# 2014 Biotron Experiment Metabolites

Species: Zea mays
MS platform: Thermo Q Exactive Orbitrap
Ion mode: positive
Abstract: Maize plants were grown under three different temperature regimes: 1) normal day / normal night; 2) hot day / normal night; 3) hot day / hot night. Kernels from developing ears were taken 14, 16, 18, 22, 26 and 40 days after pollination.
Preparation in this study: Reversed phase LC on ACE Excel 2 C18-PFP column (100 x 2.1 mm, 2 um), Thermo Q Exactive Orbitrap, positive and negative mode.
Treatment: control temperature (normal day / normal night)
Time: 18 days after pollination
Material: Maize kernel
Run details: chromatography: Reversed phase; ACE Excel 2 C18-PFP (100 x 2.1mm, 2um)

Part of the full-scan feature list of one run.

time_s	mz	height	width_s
780	81.5211	1.8e6	4
785	81.5211	1.8e6	16
787	102.0344	1.6e7	5
789	102.0344	1.5e7	1
789	478.2932	3.5e6	4
790	101.0717	8.8e6	9
791	140.0684	1.5e6	79
795	101.0717	8.8e6	3
797	102.0344	1.4e7	33
798	101.0717	8.8e6	5
801	542.3224	2.0e6	5
801	520.3404	1.1e7	6
801	104.1076	3.0e6	9
802	101.0716	8.6e6	1
805	101.0717	8.7e6	4
811	195.1018	4.8e6	5
812	101.0717	9.3e6	10
814	200.2013	1.4e6	8
814	454.2928	2.9e6	4
821	101.0717	9.6e6	2
823	101.0717	9.4e6	3
824	399.2501	1.4e6	4
825	101.0717	9.7e6	3
830	496.3397	9.2e6	7
831	104.1077	2.9e6	9
831	518.3225	1.5e6	6
831	318.2406	2.0e6	5
831	296.2588	1.5e6	5
832	105.0429	3.7e6	58
838	102.0344	6.1e6	3
845	102.0344	5.1e6	16
862	102.0344	3.2e6	27
869	963.6053	1.9e6	30
869	195.1748	1.5e6	5
870	617.5151	3.7e6	30
883	101.0715	1.1e7	62
891	279.1590	1.4e6	7
899	105.0429	4.3e6	61
904	110.0206	7.5e6	195
916	355.2842	1.8e6	4
